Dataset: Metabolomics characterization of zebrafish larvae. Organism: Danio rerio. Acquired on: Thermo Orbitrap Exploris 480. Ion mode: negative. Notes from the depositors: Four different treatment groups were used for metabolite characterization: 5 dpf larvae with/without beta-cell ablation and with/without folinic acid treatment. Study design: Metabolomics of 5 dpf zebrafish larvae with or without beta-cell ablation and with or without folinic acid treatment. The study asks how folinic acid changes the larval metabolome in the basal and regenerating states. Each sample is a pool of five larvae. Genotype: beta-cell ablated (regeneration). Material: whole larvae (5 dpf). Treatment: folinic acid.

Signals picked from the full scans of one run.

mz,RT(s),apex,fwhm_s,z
227.101,636,2.1e5,11,1
120.032,636,2.0e5,4,-
101.024,636,1.6e5,11,-
179.056,636,9.6e4,34,-
235.116,636,9.5e4,13,-
178.973,636,8.2e4,117,-
319.064,636,6.6e4,13,-
221.031,636,6.5e4,30,-
505.989,636,6.2e4,23,-
126.965,637,4.7e5,11,-
265.075,637,1.7e5,68,1
158.989,637,9.1e4,24,-
213.086,637,7.6e4,13,-
241.086,637,6.2e4,9,-
165.041,637,5.1e4,48,-
157.123,638,8.1e4,149,-
202.091,638,6.1e4,9,-
156.005,638,5.2e4,55,-
179.038,638,2.9e5,71,-
120.032,638,2.1e5,6,-
99.006,638,1.1e5,113,-
196.054,638,7.8e4,38,-
133.014,639,4.2e5,40,-
94.981,639,2.6e5,19,-
137.028,639,1.5e5,39,-
173.958,639,1.1e5,81,-
117.046,639,1.1e5,11,-
147.030,639,8.4e4,40,-
113.024,639,5.2e4,77,-
270.003,641,1.6e5,32,-
162.982,641,7.0e4,148,-
124.002,643,2.7e5,11,-
227.005,643,1.4e5,67,-
85.004,643,5.3e5,8,-
116.929,643,3.0e5,6,-
166.984,643,2.2e5,67,-
182.032,643,6.8e4,50,-
99.009,643,6.6e4,105,-
196.994,644,3.2e5,51,-
191.020,644,3.0e5,46,-
243.062,644,9.6e4,29,-
252.988,644,7.0e4,27,-
127.001,645,5.0e5,25,-
183.113,645,2.1e5,15,-
187.120,645,1.1e5,10,-
271.999,645,6.7e4,32,-
120.032,646,2.4e5,6,-
101.024,646,1.9e5,13,-
251.059,646,5.2e4,4,-
121.030,646,3.7e5,17,-
117.046,646,1.4e5,38,-
161.046,646,1.1e5,150,-
105.019,646,1.1e5,17,-
218.964,646,5.7e4,67,-
89.024,647,1.6e5,17,-
87.009,647,1.0e5,17,-
129.019,648,5.5e4,45,-
134.047,648,1.0e5,117,-
130.087,648,6.4e4,149,-
112.986,649,3.8e5,18,-
140.986,649,2.0e5,101,-
255.107,649,1.0e5,17,-
641.091,650,2.5e5,150,-
85.004,650,4.4e5,6,-
202.091,653,6.4e4,33,-
85.004,654,4.6e5,3,-
121.030,655,3.1e5,3,-
154.947,655,1.3e5,53,-
116.072,655,5.4e4,64,-
232.979,656,2.4e5,69,-
74.025,656,1.0e5,105,-
174.954,656,9.2e4,62,-
96.009,656,5.5e4,76,-
123.902,656,5.2e4,89,-
88.040,656,5.1e4,41,-
87.009,657,1.1e5,32,-
97.041,657,8.9e4,27,-
120.032,657,2.1e5,17,-
85.004,659,4.0e5,5,-
232.925,659,1.5e5,61,-
210.932,660,6.5e4,78,-
91.030,661,5.6e4,94,-
269.212,661,5.2e4,87,1
89.024,662,1.7e5,39,-
95.025,662,8.9e4,149,-
643.089,663,6.1e4,120,-
129.056,664,9.3e4,43,-
94.981,665,2.2e5,76,-
250.982,665,5.9e4,38,-
112.986,666,3.6e5,73,-
83.025,666,1.3e5,105,-
105.019,666,1.1e5,45,-
171.066,666,5.6e4,68,-
146.025,667,5.4e4,85,-
104.043,669,1.7e5,71,-
101.024,670,1.8e5,26,-
97.041,670,9.2e4,38,-
202.091,671,7.0e4,16,-
208.935,672,1.7e5,84,-
642.092,672,1.0e5,150,-
85.004,673,5.4e5,24,-
116.929,673,5.2e5,33,-
120.032,675,1.9e5,6,1
103.015,676,8.5e4,18,-
272.883,677,2.9e5,79,-
314.930,677,7.6e4,68,-
237.953,677,6.6e4,84,-
202.069,677,5.4e4,7,-
350.860,677,5.3e4,6,-
126.965,678,4.5e5,6,-
185.028,682,3.7e5,88,-
96.970,683,5.4e5,9,-
116.929,685,4.6e5,5,-
255.233,685,2.6e5,149,-
129.056,685,8.6e4,20,-
120.032,686,2.1e5,28,-
93.021,686,1.3e5,61,-
85.004,689,4.5e5,8,-
121.029,692,3.6e5,7,-
116.929,693,5.3e5,9,-
85.004,693,5.0e5,9,1
96.970,693,4.5e5,6,-
121.029,699,3.3e5,7,-
151.040,699,6.8e4,149,-
101.024,701,1.8e5,21,-
71.014,701,6.1e4,114,-
116.929,703,5.0e5,9,-
182.989,705,1.4e5,91,-
104.043,707,1.6e5,6,-
244.985,709,5.1e4,83,-
117.929,710,7.6e4,66,-
85.004,710,3.8e5,24,1
102.020,710,9.6e4,126,-
273.883,711,7.0e4,65,-
120.032,713,2.1e5,12,-
116.929,714,5.4e5,7,-
236.953,714,3.6e5,95,-
192.911,715,8.4e4,74,-
111.020,715,7.0e4,148,-
126.965,716,5.3e5,52,-
158.939,716,5.8e4,18,-
202.069,716,5.7e4,6,-
195.906,717,2.3e5,85,-
196.903,717,7.9e4,70,-
116.929,719,6.0e5,3,-
96.970,721,3.7e5,5,-
171.139,721,5.1e4,95,-
116.929,721,5.5e5,3,-
120.032,724,1.9e5,6,-
116.929,724,4.9e5,5,-
117.046,726,1.6e5,82,-
105.019,726,1.3e5,86,-
97.041,726,1.1e5,74,-
87.009,726,1.0e5,72,-
98.972,726,6.6e4,83,-
127.001,729,5.2e5,98,-
120.032,729,2.0e5,5,-
85.004,729,3.9e5,6,-
115.040,729,1.8e5,147,1
105.038,729,5.3e4,24,-
112.986,731,3.1e5,40,-
101.024,731,2.0e5,7,-
171.103,731,1.1e5,147,-
129.056,731,1.0e5,57,-
174.992,731,9.4e4,86,-
96.970,732,5.2e5,8,-
232.975,732,2.2e5,9,-
215.960,732,1.2e5,9,-
185.043,732,6.8e4,65,-
104.043,734,1.8e5,71,-
223.020,735,1.1e5,110,-
103.044,735,5.5e4,53,-
85.004,735,4.5e5,12,-
96.970,738,4.7e5,5,-
96.970,741,5.4e5,3,-
75.009,742,1.2e5,108,-
89.024,743,1.9e5,62,-
101.024,743,1.8e5,18,1
113.024,744,5.5e4,38,-
176.936,746,3.1e5,54,-
142.020,746,1.0e5,149,-
299.006,746,9.9e4,58,-
85.004,746,3.3e5,13,-
218.006,746,1.4e5,55,-
116.929,749,2.4e5,15,-
120.032,749,2.1e5,6,-
126.965,750,4.8e5,22,-
143.071,751,7.2e4,147,-
96.970,752,4.3e5,13,-
116.929,753,2.8e5,6,-
160.893,753,1.5e5,40,-
234.872,754,2.8e5,40,-
156.895,754,1.1e5,42,-
161.894,754,7.5e4,41,-
158.893,754,7.5e4,40,-
74.025,756,7.4e4,37,-
71.014,756,5.4e4,35,-
126.965,757,3.8e5,4,-
101.024,757,1.8e5,7,-
157.087,757,1.2e5,147,-
